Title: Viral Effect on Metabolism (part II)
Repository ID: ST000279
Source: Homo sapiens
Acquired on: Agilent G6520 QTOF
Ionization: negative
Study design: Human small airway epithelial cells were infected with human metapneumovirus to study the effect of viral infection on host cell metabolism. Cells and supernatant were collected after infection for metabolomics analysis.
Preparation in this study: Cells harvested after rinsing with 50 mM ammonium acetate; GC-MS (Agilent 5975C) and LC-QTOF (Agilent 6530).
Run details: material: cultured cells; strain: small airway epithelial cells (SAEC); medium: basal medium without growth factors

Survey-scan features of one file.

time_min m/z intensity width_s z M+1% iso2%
13.78 430.972 2.4e3 12 - - -
13.78 192.070 1.4e3 140 - - -
13.78 271.019 1.3e3 13 - - -
13.78 608.383 1.3e3 183 - - -
13.78 460.307 1.3e3 20 - - -
13.79 511.274 1.2e3 14 1 47 -
13.81 154.063 1.2e3 56 - - -
13.81 173.957 1.2e3 37 - - -
13.83 244.905 2.7e3 79 - - -
13.83 180.952 1.4e3 43 - - -
13.83 497.276 1.3e3 63 - - -
13.83 236.863 1.1e3 23 - - -
13.84 180.993 1.5e3 58 - - -
13.84 60.994 1.4e3 84 - - -
13.84 499.284 1.1e3 34 - - -
13.84 502.253 1.1e3 21 - - -
13.86 194.939 1.6e3 49 - - -
13.86 130.994 1.1e3 37 - - -
13.86 281.250 1.0e3 8 - - -
13.88 249.024 3.5e3 30 - - -
13.88 488.961 2.0e3 17 - - -
13.88 350.867 1.1e3 49 - - -
13.89 228.933 1.7e3 28 - - -
13.91 380.976 1.6e3 23 - - -
13.91 488.278 1.5e3 7 - - -
13.91 271.014 1.2e3 5 - - -
13.91 490.292 1.1e3 27 - - -
13.93 313.077 1.5e3 11 - - -
13.93 513.286 1.3e3 44 - - -
13.93 222.890 1.1e3 13 - - -
13.94 61.989 1.7e3 81 - - -
13.94 230.990 1.5e3 8 - - -
13.94 334.144 1.3e3 20 - - -
13.94 516.289 1.1e3 26 - - -
13.96 326.851 2.0e3 76 - - -
13.96 297.104 2.0e3 8 - - -
13.96 463.282 1.5e3 5 - - -
13.96 513.279 1.1e3 8 - - -
13.98 304.169 1.7e3 85 - - -
13.98 472.251 1.3e3 27 - - -
13.99 294.899 1.2e3 26 - - -
13.99 145.062 1.1e3 12 - - -
13.99 605.996 1.1e3 35 - - -
14.01 318.068 1.2e3 14 - - -
14.03 260.881 2.1e3 77 - - -
14.03 391.246 1.5e3 25 - - -
14.03 339.029 1.2e3 7 - - -
14.03 444.245 1.1e3 91 - - -
14.04 296.086 3.6e3 12 - - -
14.04 312.060 1.9e3 11 - - -
14.04 255.026 1.8e3 68 - - -
14.04 471.263 1.6e3 41 - - -
14.04 503.272 1.3e3 11 - - -
14.04 253.071 1.2e3 8 - - -
14.06 463.289 2.0e3 4 - - -
14.08 347.211 1.7e3 96 - - -
14.08 140.940 1.2e3 15 - - -
14.08 261.127 1.2e3 78 - - -
14.09 435.286 2.4e3 18 - - -
14.09 475.299 1.8e3 85 - - -
14.09 418.252 1.4e3 89 - - -
14.09 206.914 1.1e3 75 - - -
14.09 155.947 1.1e3 42 - - -
14.11 459.310 3.5e3 139 - - -
14.11 514.300 2.7e3 133 - - -
14.11 448.267 1.7e3 62 - - -
14.11 503.280 1.6e3 24 - - -
14.11 258.921 1.5e3 58 - - -
14.11 222.890 1.1e3 18 - - -
14.13 390.253 3.9e3 84 - - -
14.13 271.018 1.6e3 41 - - -
14.14 472.255 1.3e3 90 - - -
14.16 607.383 2.7e3 555 - - -
14.16 174.057 2.1e3 14 - - -
14.16 209.069 2.0e3 111 - - -
14.16 463.281 1.7e3 5 - - -
14.16 230.994 1.2e3 20 - - -
14.16 269.047 1.1e3 7 - - -
14.18 202.054 2.5e3 82 - - -
14.18 236.862 1.4e3 30 - - -
14.18 342.825 1.3e3 46 - - -
14.19 289.115 2.0e3 10 - - -
14.19 271.080 1.3e3 46 - - -
14.19 513.280 1.1e3 7 - - -
14.21 174.059 2.3e3 82 - - -
14.21 462.280 1.1e3 19 - - -
14.23 1177.238 2.0e3 4 - - -
14.23 460.305 1.6e3 10 - - -
14.23 253.216 1.3e3 29 - - -
14.23 691.972 1.2e3 15 - - -
14.23 445.272 1.2e3 13 - - -
14.23 281.248 1.0e3 71 - - -
14.24 365.232 1.6e3 53 - - -
14.24 474.275 1.3e3 67 - - -
14.24 210.915 1.2e3 27 - - -
14.24 195.035 1.1e3 14 - - -
14.26 263.039 1.6e3 56 - - -
14.26 263.105 1.1e3 9 - - -
14.26 276.854 1.1e3 47 - - -
14.28 624.404 1.1e3 88 - - -
